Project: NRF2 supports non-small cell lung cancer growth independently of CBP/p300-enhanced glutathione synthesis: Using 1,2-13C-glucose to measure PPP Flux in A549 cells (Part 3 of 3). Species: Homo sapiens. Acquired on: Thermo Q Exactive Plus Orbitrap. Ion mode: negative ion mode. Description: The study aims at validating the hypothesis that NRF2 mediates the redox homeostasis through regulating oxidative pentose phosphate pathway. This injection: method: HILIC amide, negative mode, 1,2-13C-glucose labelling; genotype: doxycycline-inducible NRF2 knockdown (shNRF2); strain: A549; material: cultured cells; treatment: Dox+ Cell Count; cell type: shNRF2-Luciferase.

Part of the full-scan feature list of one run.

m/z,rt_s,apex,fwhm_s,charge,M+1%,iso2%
307.761,58,3.5e5,2,-,-,-
147.946,58,3.7e6,5,1,3,42
306.769,58,1.2e6,3,-,-,-
383.733,58,9.5e5,3,-,-,-
217.836,58,7.8e5,4,-,-,-
240.875,58,6.7e5,5,-,-,-
235.841,58,6.2e5,4,-,-,-
403.662,58,5.7e5,3,-,-,-
298.796,58,4.2e5,4,-,-,-
316.727,58,3.4e5,3,-,-,-
292.802,58,4.2e6,4,1,5,-
214.832,58,3.1e6,5,-,-,-
240.058,58,2.3e6,2,1,8,8
428.837,58,1.4e6,6,-,-,-
304.771,58,1.2e6,3,-,-,-
312.731,58,1.1e6,3,1,9,74
224.027,58,9.0e5,2,1,10,-
381.735,58,6.1e5,3,-,-,-
310.733,58,5.8e5,3,-,-,-
395.701,58,5.0e5,3,-,-,-
180.871,58,4.7e5,5,-,-,-
213.022,59,4.8e6,3,1,9,5
236.879,59,3.3e6,5,1,6,85
426.839,59,1.8e6,5,-,-,-
437.803,59,7.3e5,5,-,-,-
385.731,59,6.8e5,3,-,-,-
435.805,59,6.5e5,6,-,-,-
323.190,59,6.2e5,2,1,19,-
341.143,59,4.2e5,3,1,28,-
269.249,59,4.1e5,59,-,-,-
405.660,59,3.8e5,2,-,-,-
123.901,59,3.4e6,6,-,-,-
215.002,59,8.6e5,4,-,-,-
89.940,59,8.2e5,7,-,-,-
269.049,59,8.0e5,4,1,13,-
119.975,59,7.4e5,4,-,-,-
327.810,59,7.3e5,3,-,-,-
309.205,59,5.5e5,2,1,27,-
178.873,59,5.1e5,6,-,-,-
325.812,59,4.8e5,4,-,-,-
430.835,59,3.6e5,6,-,-,-
91.029,59,1.1e6,3,1,8,-
207.012,60,5.2e5,3,-,-,-
181.991,60,4.5e5,4,-,-,-
198.113,60,4.7e5,3,-,-,-
61.987,60,4.3e6,4,-,-,-
185.027,60,9.7e5,4,-,-,-
148.906,60,4.9e5,12,-,-,-
127.000,60,1.2e6,16,-,-,-
128.996,60,4.9e5,4,-,-,-
343.159,60,4.1e5,4,-,-,-
255.033,61,2.2e6,4,1,11,-
225.062,61,8.0e5,3,-,-,-
107.024,61,3.9e5,4,-,-,-
144.044,61,3.5e5,3,-,-,-
165.040,62,3.7e6,3,1,5,8
68.013,62,2.1e6,2,-,-,-
166.040,62,3.9e5,2,-,-,-
132.867,62,3.9e5,8,-,-,-
370.916,62,3.7e5,6,-,-,-
401.078,62,3.6e5,9,-,-,-
159.065,62,3.1e6,5,-,-,-
283.985,62,7.9e5,4,-,-,-
121.028,62,7.7e5,5,-,-,-
391.237,62,5.5e5,3,-,-,-
248.080,62,5.1e5,4,2,28,-
137.023,62,4.2e5,5,-,-,-
418.256,63,1.5e6,4,1,20,-
116.928,63,3.1e6,4,-,-,-
82.953,63,2.8e6,2,-,-,-
65.013,63,1.8e6,2,-,-,-
447.135,63,1.1e6,3,1,20,-
242.150,63,7.9e5,2,1,16,-
415.282,63,1.9e6,3,1,21,-
153.981,63,1.3e6,2,-,-,-
293.176,63,1.3e6,3,1,19,-
109.040,63,9.2e5,3,-,-,-
187.952,63,4.7e5,4,-,-,-
323.234,63,4.6e5,3,1,28,-
95.024,63,5.1e5,5,-,-,-
200.049,64,6.8e5,6,-,-,-
103.955,64,6.1e5,6,-,-,-
248.984,64,3.4e5,7,-,-,-
157.123,64,2.3e6,3,1,11,-
125.899,64,1.1e6,4,-,-,-
174.022,64,9.3e5,3,-,-,-
348.870,64,5.6e5,10,-,-,-
61.987,64,4.9e6,2,-,-,-
82.953,64,3.5e6,2,-,-,-
116.927,64,3.1e6,2,-,-,-
123.901,64,2.9e6,4,-,-,-
84.950,64,1.5e6,3,-,-,-
99.019,64,9.3e5,3,-,-,-
96.959,64,9.3e5,3,-,-,-
346.872,64,8.3e5,9,-,-,-
180.033,64,4.5e5,3,-,-,-
85.003,64,4.0e5,3,-,-,-
248.986,64,3.8e5,10,-,-,-
143.107,65,5.5e5,30,-,-,-
129.091,65,5.4e5,38,-,-,-
589.382,65,8.4e5,6,1,32,-
143.070,65,4.8e5,6,-,-,-
167.931,65,4.8e5,5,-,-,-
213.149,66,4.1e5,3,-,-,-
297.147,66,3.6e5,2,1,18,-
97.040,66,1.3e6,2,1,6,-
134.894,66,1.3e6,3,-,-,-
231.943,66,6.5e5,2,-,-,-
136.891,67,3.6e5,4,-,-,-
170.118,67,1.4e6,2,1,12,-
162.913,67,9.7e5,1,1,13,-
209.949,67,9.5e5,2,1,15,18
401.266,67,4.2e6,2,1,20,3
386.230,67,5.3e5,3,1,22,-
85.028,67,4.0e5,6,-,-,-
110.975,67,1.2e6,3,-,-,-
233.114,67,4.0e5,4,-,-,-
115.003,68,3.4e6,4,-,-,-
248.894,68,1.8e6,3,-,-,-
129.018,68,1.4e6,5,-,-,-
128.941,68,1.2e6,3,-,-,-
291.041,68,8.9e5,4,1,14,9
71.013,68,7.5e5,4,-,-,-
182.045,68,5.9e5,3,-,-,-
245.895,68,4.0e5,3,-,-,-
163.911,68,3.3e5,3,-,-,-
159.918,68,6.2e5,3,-,-,-
115.920,68,1.2e6,3,-,-,-
250.892,68,8.3e5,3,-,-,-
228.045,68,4.6e5,9,-,-,-
186.905,68,3.9e5,4,-,-,-
353.049,68,1.6e6,3,1,19,-
213.124,68,1.3e6,2,1,15,-
406.257,68,1.1e6,2,1,24,-
243.899,68,7.6e5,4,-,-,-
276.120,68,3.8e5,2,-,-,-
305.136,68,3.7e5,2,-,-,-
159.886,69,4.2e5,7,-,-,-
125.899,69,7.4e5,4,-,-,-
387.250,69,5.8e5,5,1,31,-
241.852,69,5.4e5,5,-,-,-
199.133,69,3.6e5,3,-,-,-
62.984,69,9.0e5,6,-,-,-
431.251,69,4.7e5,2,-,-,-
61.017,69,4.0e6,2,-,-,-
152.918,69,8.9e5,4,-,-,-
150.920,70,1.8e6,5,-,-,-
560.876,70,1.7e6,7,-,-,-
408.235,70,7.7e5,2,1,21,-
722.514,70,5.7e5,3,1,55,-
63.931,70,4.1e5,2,-,-,-
373.891,70,3.7e5,3,-,-,-
69.008,70,3.6e5,5,-,-,-
557.356,70,9.4e5,2,1,24,-
427.245,70,8.2e5,3,-,-,-
256.119,70,4.6e6,4,1,14,-
562.874,70,7.1e5,7,-,-,-
437.803,70,5.7e5,3,-,-,-
818.593,70,4.4e5,3,1,59,54
435.805,70,4.3e5,3,-,-,-
239.854,71,5.8e5,4,-,-,-
766.541,71,3.7e5,3,1,42,-
447.246,71,3.0e6,2,1,23,3
447.283,71,1.5e6,2,1,27,-
122.975,71,7.5e5,7,-,-,-
376.209,71,6.8e5,3,1,16,-
420.272,71,3.8e5,2,-,-,-
577.383,71,7.8e5,2,1,38,-
101.060,71,4.8e5,5,-,-,-
217.988,71,3.5e5,3,-,-,-
561.351,72,1.8e6,2,1,24,5
418.220,72,1.4e6,2,1,20,-
476.261,72,3.4e5,2,-,-,-
95.951,72,7.5e5,2,-,-,-
112.954,72,5.2e5,2,-,-,-
141.016,72,3.5e6,6,-,-,-
68.013,72,1.3e6,4,-,-,-
462.246,72,6.5e5,2,-,-,-
263.046,72,5.6e5,2,-,-,-
237.062,72,3.4e5,2,-,-,-
285.126,73,3.4e6,2,1,14,-
433.267,73,2.5e6,3,1,16,-
348.122,73,1.8e6,2,1,17,-
133.991,73,9.0e5,2,-,-,-
171.102,73,8.8e5,3,-,-,-
185.118,73,5.4e5,2,-,-,-
265.075,73,5.2e5,4,-,-,-
434.251,73,4.7e5,3,-,-,-
463.277,73,7.7e5,1,1,18,-
267.091,73,6.0e5,4,-,-,-
392.241,73,4.0e6,2,1,19,-
396.087,73,1.8e6,2,1,20,-
575.222,73,7.5e5,2,1,34,27
171.957,73,3.5e5,4,-,-,-
619.393,74,3.3e6,2,1,34,7
173.118,74,1.4e6,2,1,13,-
242.176,74,1.4e6,1,1,17,-
389.266,74,1.0e6,2,1,19,-
462.283,74,9.1e5,2,-,-,-
399.287,74,6.3e5,1,1,34,-
83.024,74,5.6e5,4,-,-,-
94.994,74,4.8e5,2,-,-,-
297.135,74,4.4e5,1,-,-,-
604.393,74,4.4e5,2,-,-,-
262.141,74,3.9e5,2,-,-,-
430.293,74,3.4e5,2,-,-,-
185.045,74,3.3e5,2,-,-,-
115.039,74,2.5e6,2,1,6,-
556.397,74,2.2e6,2,1,35,5
289.102,74,2.1e6,2,1,17,5
761.583,74,1.4e6,2,1,45,21
346.872,74,1.1e6,6,-,-,-
199.145,74,1.0e6,1,-,-,-
245.151,74,5.9e5,2,-,-,-
528.274,74,5.6e5,2,1,29,-
510.355,74,4.8e5,2,1,23,-
563.367,74,3.9e5,2,1,40,-
223.798,74,3.6e5,3,-,-,-
157.086,74,3.6e5,19,-,-,-
385.271,74,6.4e5,2,1,23,-
255.114,74,4.7e5,2,-,-,-
419.251,74,1.7e6,2,1,17,-
448.267,74,1.2e6,2,-,-,-
348.870,74,9.5e5,3,-,-,-
582.378,74,8.8e5,2,1,24,8
573.351,74,5.4e5,2,1,27,-
321.142,74,5.1e5,2,-,-,-
422.251,74,5.0e5,2,1,22,-
448.231,74,4.6e5,2,1,25,-
307.112,75,7.8e5,2,1,25,-
385.235,75,4.0e5,2,-,-,-
485.283,75,3.8e5,2,-,-,-
95.024,75,3.6e5,6,-,-,-
123.901,75,3.4e6,2,-,-,-
370.108,75,8.3e5,2,-,-,-
449.261,75,7.7e5,2,1,20,-
134.894,75,1.2e6,2,-,-,-
136.891,75,3.5e5,2,-,-,-
187.061,76,2.3e6,9,-,-,-
250.057,76,3.7e5,2,-,-,-
61.017,76,4.9e6,1,-,-,-
605.377,76,2.5e6,3,1,31,-
554.347,76,8.0e5,2,1,27,-
214.108,76,2.4e6,6,-,-,-
238.877,76,4.9e5,6,-,-,-
132.867,76,4.7e5,3,-,-,-
65.013,77,2.0e6,2,-,-,-
236.879,77,5.0e5,6,-,-,-
123.901,77,3.0e6,3,-,-,-
542.382,77,2.3e6,4,1,29,8
125.899,77,1.2e6,10,-,-,-
186.113,77,9.0e5,7,1,14,-
148.906,77,4.6e5,4,-,-,-
355.224,77,3.5e5,5,1,27,-
116.927,77,1.8e6,2,1,3,-
132.867,77,4.5e5,3,-,-,-
89.940,78,4.5e5,8,-,-,-
136.990,78,3.7e5,8,-,-,-
435.255,78,1.7e6,4,-,-,-
65.013,78,1.5e6,1,-,-,-
125.060,78,5.6e5,10,-,-,-
134.046,78,1.9e6,48,-,-,-
127.001,78,8.6e5,2,1,5,-
123.901,79,2.8e6,2,-,-,-
172.957,79,4.5e5,5,-,-,-
131.034,79,3.4e5,4,-,-,-
181.013,79,3.3e5,4,-,-,-
116.927,79,2.0e6,3,-,-,-
155.001,79,1.9e6,49,-,-,-
135.970,79,7.0e5,8,-,-,-
173.045,79,8.9e5,6,-,-,-
148.906,80,4.5e5,1,-,-,-
153.981,80,3.9e5,5,-,-,-
122.975,80,1.6e6,14,-,-,-
78.918,80,8.9e5,1,-,-,-
339.229,80,7.4e5,6,-,-,-
407.232,80,4.8e5,4,-,-,-
80.916,80,4.5e6,1,-,-,-
78.918,80,3.8e6,1,-,-,-
258.782,81,9.8e5,7,-,-,-
165.894,81,9.5e5,12,-,-,-
61.017,82,5.0e6,1,-,-,-
260.780,82,5.9e5,6,-,-,-
163.896,82,1.0e6,12,-,-,-
169.849,82,4.1e6,11,-,-,-
256.784,82,5.0e5,7,-,-,-
167.851,82,3.0e6,11,-,-,-
313.696,82,3.4e5,8,-,-,-
241.217,83,3.6e5,60,-,-,-
65.013,83,2.2e6,8,-,-,-
146.907,84,4.4e5,2,-,-,-
112.998,84,1.3e6,5,-,-,-
171.847,84,1.3e6,11,-,-,-
222.765,84,7.7e5,11,-,-,-
220.767,85,4.0e5,10,-,-,-
311.698,85,3.3e5,9,-,-,-
119.016,85,7.5e5,21,-,-,-
301.683,85,5.0e5,11,-,-,-
224.763,85,5.3e5,12,-,-,-
99.019,85,3.3e5,8,-,-,-
622.308,85,7.2e5,13,-,-,-
454.183,86,1.6e6,11,-,-,-
116.927,86,1.4e6,2,-,-,-
180.826,86,7.3e5,9,-,-,-
146.907,86,4.5e5,3,-,-,-
182.824,86,1.2e6,10,-,-,-
394.817,87,5.1e5,11,-,-,-
392.820,87,1.7e6,12,-,-,-
452.185,87,1.4e6,11,-,-,-
390.822,87,1.2e6,11,-,-,-
184.822,87,6.3e5,9,-,-,-
624.306,88,6.8e5,12,1,36,11
181.842,88,4.2e5,10,-,-,-
303.887,88,3.8e5,12,-,-,-
301.889,88,3.6e5,12,-,-,-
178.843,88,3.8e6,10,-,-,-
168.998,88,6.3e5,9,-,-,-
146.907,88,3.7e5,2,-,-,-
303.681,89,6.1e5,11,-,-,-
179.844,89,4.7e5,10,-,-,-
180.841,89,3.8e6,10,-,-,-
214.144,90,3.4e6,7,-,-,-
140.985,90,5.4e5,17,-,-,-
99.044,90,5.0e5,4,-,-,-
134.894,91,1.1e6,7,-,-,-
215.148,91,4.1e5,6,-,-,-
61.987,91,3.4e6,3,-,-,-
156.990,91,5.1e5,27,-,-,-
136.891,91,3.4e5,5,-,-,-
471.181,92,4.0e5,5,1,30,-
106.040,92,3.4e5,35,-,-,-
127.000,94,9.6e5,2,-,-,-
307.112,94,3.7e5,12,-,-,-
385.271,94,3.3e5,14,-,-,-
542.382,94,1.6e6,8,1,37,-
166.050,94,2.7e6,5,1,9,-
127.000,94,1.0e6,11,-,-,-
123.901,94,7.7e5,3,-,-,-
112.984,94,6.7e5,37,-,-,-
111.019,94,6.3e5,2,-,-,-
605.377,94,5.0e5,5,1,35,-
87.044,95,5.8e5,21,-,-,-
157.050,95,4.0e5,12,-,-,-
357.240,96,1.8e6,8,-,-,-
111.019,96,7.2e5,4,1,6,-
172.957,96,5.0e5,7,-,-,-
420.236,97,5.4e5,7,-,-,-
125.899,97,4.0e5,3,-,-,-
122.975,97,2.6e6,8,-,-,-
115.014,97,7.9e5,6,-,-,-
358.243,97,3.8e5,8,1,14,-
131.034,97,3.6e5,23,-,-,-
142.019,97,3.6e5,36,-,-,-
87.008,99,3.0e6,2,-,-,-
137.986,99,4.4e5,3,-,-,-
89.014,99,3.2e6,2,-,-,-
156.990,99,4.8e5,26,-,-,-
125.899,99,4.3e5,4,-,-,-
181.014,100,6.9e5,5,-,-,-
87.008,101,4.2e6,2,-,-,-
146.965,101,2.5e6,8,-,-,-
119.016,101,7.2e5,27,-,-,-
122.975,102,2.2e6,3,-,-,-
137.986,102,8.7e5,3,-,-,-
101.023,102,3.7e5,8,-,-,-
174.996,102,8.0e5,17,-,-,-
89.014,103,4.1e6,3,-,-,-
65.013,103,2.7e6,17,-,-,-
221.045,103,3.6e5,3,-,-,-
146.965,103,2.8e6,10,-,-,-
202.108,104,3.6e5,15,1,19,-
65.013,104,2.7e6,2,1,3,-
171.065,105,3.8e5,8,-,-,-
125.899,105,3.6e5,2,-,-,-
168.066,106,7.2e5,12,-,-,-
65.013,107,2.6e6,16,-,-,-
90.045,107,4.3e5,4,-,-,-
134.046,107,1.5e6,7,-,-,-
200.016,107,7.9e5,18,-,-,-
95.951,107,5.2e5,15,-,-,-
129.055,107,4.9e5,10,-,-,-
125.899,108,3.7e5,6,-,-,-
172.021,108,7.2e5,24,-,-,-
122.975,108,2.2e6,15,-,-,-
82.953,108,7.8e5,24,-,-,-
248.984,108,4.4e5,53,-,-,-
248.846,108,3.4e5,10,-,-,-
92.022,109,4.5e5,22,-,-,-
203.026,109,2.7e6,19,-,-,-
192.066,109,1.4e6,18,-,-,-
316.035,109,3.8e5,16,-,-,-
146.907,109,6.1e5,33,-,-,-
179.958,109,4.3e5,10,-,-,-
141.016,109,5.0e6,9,-,-,-
202.023,109,6.7e5,18,-,-,-
189.943,110,3.6e5,8,-,-,-
98.024,110,7.1e5,16,1,11,-
118.926,110,4.1e5,7,-,-,-
134.894,111,2.1e6,2,-,-,-
203.056,111,3.4e5,10,-,-,-
